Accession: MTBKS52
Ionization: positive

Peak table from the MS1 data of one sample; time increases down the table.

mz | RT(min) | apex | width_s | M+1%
636.213 | 11.36 | 1.9e1 | 9 | -
410.203 | 11.36 | 1.5e1 | 5 | -
452.245 | 11.36 | 4.7e1 | 3 | -
985.584 | 11.36 | 1.4e1 | 5 | -
145.960 | 11.36 | 8.1e0 | 5 | -
580.298 | 11.38 | 5.7e1 | 15 | -
633.209 | 11.38 | 3.4e1 | 10 | -
288.640 | 11.38 | 2.2e1 | 6 | -
112.521 | 11.38 | 1.6e1 | 19 | -
500.294 | 11.39 | 1.1e1 | 5 | -
701.377 | 11.39 | 8.7e0 | 7 | -
412.219 | 11.40 | 3.0e1 | 9 | -
158.970 | 11.40 | 3.0e1 | 5 | -
130.969 | 11.40 | 1.4e1 | 3 | -
293.225 | 11.40 | 1.0e1 | 3 | -
488.257 | 11.41 | 3.4e1 | 7 | -
984.558 | 11.41 | 1.5e1 | 4 | -
241.892 | 11.41 | 1.1e1 | 5 | -
522.830 | 11.41 | 1.1e1 | 3 | -
617.266 | 11.41 | 8.1e0 | 6 | -
507.289 | 11.42 | 4.4e1 | 5 | -
596.316 | 11.42 | 2.6e1 | 6 | -
470.253 | 11.42 | 1.6e1 | 5 | -
997.631 | 11.42 | 1.0e1 | 3 | -
1011.528 | 11.42 | 8.1e0 | 4 | -
633.217 | 11.43 | 3.7e1 | 4 | -
632.198 | 11.43 | 2.6e1 | 8 | -
287.637 | 11.43 | 2.4e1 | 8 | -
452.252 | 11.44 | 4.6e1 | 8 | -
158.967 | 11.44 | 3.0e1 | 10 | -
620.281 | 11.44 | 1.2e1 | 4 | -
546.368 | 11.45 | 3.7e1 | 5 | -
128.957 | 11.45 | 1.9e1 | 3 | -
113.015 | 11.45 | 1.4e1 | 5 | -
469.252 | 11.46 | 5.2e1 | 6 | -
619.266 | 11.46 | 2.5e1 | 7 | -
553.287 | 11.46 | 1.3e1 | 5 | -
165.992 | 11.46 | 9.1e0 | 8 | -
601.267 | 11.47 | 1.5e1 | 4 | -
354.284 | 11.47 | 5.4e1 | 5 | -
560.395 | 11.47 | 3.9e1 | 8 | -
110.024 | 11.47 | 2.7e1 | 8 | -
460.277 | 11.47 | 1.7e1 | 5 | -
597.308 | 11.48 | 5.8e1 | 3 | -
139.992 | 11.48 | 3.4e1 | 10 | -
559.194 | 11.48 | 1.4e1 | 5 | -
650.220 | 11.48 | 1.1e1 | 5 | -
111.524 | 11.49 | 2.3e1 | 24 | -
523.298 | 11.50 | 5.0e1 | 5 | -
334.253 | 11.50 | 1.1e1 | 5 | -
480.300 | 11.51 | 2.6e1 | 5 | -
470.251 | 11.51 | 1.2e1 | 4 | -
597.316 | 11.52 | 5.6e1 | 13 | -
115.966 | 11.52 | 1.9e1 | 3 | -
275.210 | 11.52 | 1.7e1 | 6 | -
515.336 | 11.52 | 1.2e1 | 5 | -
501.291 | 11.52 | 9.1e0 | 6 | -
533.349 | 11.53 | 1.1e1 | 4 | -
101.074 | 11.53 | 1.0e1 | 18 | -
532.364 | 11.53 | 5.8e1 | 4 | -
635.207 | 11.54 | 1.9e1 | 5 | -
598.303 | 11.55 | 2.1e1 | 3 | -
488.262 | 11.56 | 2.7e1 | 6 | -
143.966 | 11.56 | 2.6e1 | 6 | -
287.636 | 11.56 | 1.2e1 | 6 | -
412.217 | 11.58 | 1.7e1 | 6 | -
113.022 | 11.58 | 1.1e1 | 12 | -
130.976 | 11.58 | 1.4e1 | 4 | -
169.983 | 11.58 | 9.1e0 | 4 | -
142.984 | 11.59 | 1.2e1 | 6 | -
141.000 | 11.60 | 1.4e1 | 7 | -
101.512 | 11.60 | 8.8e0 | 9 | -
469.243 | 11.61 | 4.9e1 | 10 | 32
158.969 | 11.61 | 2.9e1 | 7 | -
333.254 | 11.62 | 5.4e1 | 6 | 26
563.204 | 11.62 | 1.5e1 | 7 | -
559.173 | 11.62 | 1.3e1 | 4 | -
261.226 | 11.63 | 2.9e1 | 5 | -
338.293 | 11.63 | 2.0e1 | 5 | -
158.965 | 11.64 | 2.9e1 | 6 | -
529.267 | 11.64 | 1.7e1 | 6 | -
366.385 | 11.64 | 1.2e1 | 5 | -
130.969 | 11.64 | 1.1e1 | 7 | -
650.232 | 11.64 | 1.2e1 | 6 | -
142.989 | 11.66 | 8.1e0 | 3 | -
568.246 | 11.67 | 1.2e1 | 4 | -
241.887 | 11.67 | 1.2e1 | 7 | -
144.990 | 11.67 | 8.6e0 | 4 | -
489.268 | 11.68 | 4.4e1 | 5 | -
100.017 | 11.68 | 1.0e1 | 9 | -
507.282 | 11.69 | 3.7e1 | 3 | -
563.216 | 11.70 | 8.1e0 | 2 | -
243.221 | 11.71 | 1.4e1 | 4 | -
117.967 | 11.71 | 1.1e1 | 5 | -
537.320 | 11.72 | 3.3e1 | 6 | -
102.094 | 11.73 | 1.5e1 | 14 | -
113.969 | 11.74 | 4.4e1 | 26 | -
111.523 | 11.74 | 2.8e1 | 7 | -
354.281 | 11.74 | 2.7e1 | 2 | -
471.256 | 11.74 | 2.4e1 | 6 | -
145.959 | 11.74 | 1.3e1 | 6 | -
489.272 | 11.75 | 4.6e1 | 5 | -
433.255 | 11.75 | 3.4e1 | 5 | -
597.307 | 11.75 | 2.8e1 | 2 | -
155.000 | 11.75 | 2.2e1 | 6 | -
338.290 | 11.75 | 2.0e1 | 7 | -
433.245 | 11.76 | 5.6e1 | 10 | -
537.308 | 11.76 | 3.7e1 | 5 | -
141.003 | 11.76 | 1.5e1 | 6 | -
142.990 | 11.76 | 1.1e1 | 3 | -
139.994 | 11.77 | 3.4e1 | 5 | -
336.269 | 11.77 | 2.6e1 | 4 | -
201.010 | 11.77 | 1.7e1 | 5 | -
111.980 | 11.77 | 1.1e1 | 10 | -
100.015 | 11.77 | 1.0e1 | 5 | -
515.320 | 11.77 | 8.1e0 | 3 | -
115.969 | 11.78 | 2.1e1 | 13 | -
478.308 | 11.79 | 9.1e0 | 4 | -
497.348 | 11.80 | 1.5e1 | 5 | -
156.995 | 11.80 | 1.0e1 | 3 | -
128.960 | 11.80 | 1.7e1 | 6 | -
454.371 | 11.80 | 8.6e0 | 4 | -
113.971 | 11.81 | 4.4e1 | 3 | -
100.512 | 11.81 | 3.3e1 | 19 | -
130.969 | 11.81 | 9.1e0 | 3 | -
337.280 | 11.82 | 5.8e1 | 10 | -
597.314 | 11.83 | 2.8e1 | 4 | -
117.960 | 11.83 | 9.1e0 | 6 | -
141.001 | 11.84 | 2.3e1 | 5 | -
586.460 | 11.84 | 1.3e1 | 6 | -
140.960 | 11.84 | 1.1e1 | 6 | -
284.935 | 11.85 | 8.1e0 | 3 | -
572.452 | 11.86 | 3.9e1 | 4 | 44
139.991 | 11.86 | 3.6e1 | 6 | -
543.443 | 11.86 | 1.0e1 | 2 | -
437.350 | 11.87 | 1.1e1 | 3 | -
507.274 | 11.88 | 2.4e1 | 7 | -
511.388 | 11.88 | 1.5e1 | 5 | -
113.970 | 11.89 | 4.2e1 | 13 | -
533.389 | 11.90 | 2.4e1 | 6 | -
140.997 | 11.90 | 1.9e1 | 8 | -
503.369 | 11.91 | 1.1e1 | 3 | -
485.407 | 11.91 | 4.5e1 | 4 | -
572.441 | 11.91 | 3.0e1 | 5 | -
113.967 | 11.91 | 2.9e1 | 4 | -
438.387 | 11.91 | 1.2e1 | 6 | -
137.967 | 11.91 | 1.0e1 | 6 | -
442.385 | 11.91 | 9.1e0 | 2 | -
292.272 | 11.91 | 8.1e0 | 5 | -
467.376 | 11.92 | 3.7e1 | 4 | -
467.367 | 11.93 | 3.6e1 | 4 | -
489.349 | 11.94 | 4.2e1 | 5 | -
115.969 | 11.94 | 2.7e1 | 7 | -
367.339 | 11.94 | 2.0e1 | 4 | -
223.992 | 11.94 | 1.1e1 | 3 | -
291.263 | 11.95 | 5.3e1 | 10 | -
468.397 | 11.95 | 4.5e1 | 3 | -
128.959 | 11.95 | 2.0e1 | 7 | -
471.259 | 11.95 | 1.8e1 | 6 | -
469.407 | 11.95 | 1.8e1 | 3 | -
402.302 | 11.96 | 5.4e1 | 6 | 19
397.351 | 11.96 | 2.7e1 | 4 | -
102.096 | 11.96 | 1.2e1 | 6 | -
455.202 | 11.96 | 1.0e1 | 5 | -
498.409 | 11.97 | 4.7e1 | 11 | -
352.316 | 11.97 | 2.9e1 | 4 | -
411.365 | 11.97 | 2.5e1 | 8 | -
113.023 | 11.97 | 1.5e1 | 4 | -
503.377 | 11.98 | 1.2e1 | 4 | -
511.393 | 11.98 | 1.1e1 | 5 | -
441.370 | 11.99 | 3.6e1 | 4 | -
459.342 | 11.99 | 3.1e1 | 3 | -
572.446 | 11.99 | 2.8e1 | 3 | -
158.971 | 11.99 | 2.8e1 | 6 | -
117.963 | 11.99 | 1.2e1 | 10 | -
467.362 | 12.00 | 2.6e1 | 5 | -
140.954 | 12.00 | 1.0e1 | 5 | -
101.010 | 12.00 | 9.1e0 | 8 | -
482.406 | 12.00 | 8.0e0 | 5 | -
433.245 | 12.01 | 5.1e1 | 11 | -
468.398 | 12.01 | 3.9e1 | 4 | -
322.303 | 12.01 | 2.2e1 | 7 | -
381.349 | 12.02 | 2.0e1 | 7 | -
415.315 | 12.02 | 5.4e1 | 10 | -
115.973 | 12.02 | 2.4e1 | 3 | -
241.895 | 12.02 | 1.9e1 | 5 | -
529.425 | 12.02 | 1.6e1 | 5 | -
117.969 | 12.02 | 1.1e1 | 4 | -
261.224 | 12.04 | 2.1e1 | 4 | -
455.302 | 12.05 | 4.6e1 | 6 | -
434.255 | 12.05 | 1.4e1 | 3 | -
101.510 | 12.05 | 9.1e0 | 5 | -
352.318 | 12.06 | 2.8e1 | 4 | -
446.332 | 12.07 | 2.2e1 | 4 | -
112.520 | 12.07 | 2.0e1 | 18 | -
327.256 | 12.07 | 1.7e1 | 5 | -
305.283 | 12.08 | 2.2e1 | 10 | -
100.014 | 12.08 | 1.5e1 | 11 | -
512.421 | 12.08 | 1.6e1 | 3 | -
158.006 | 12.08 | 1.0e1 | 4 | -
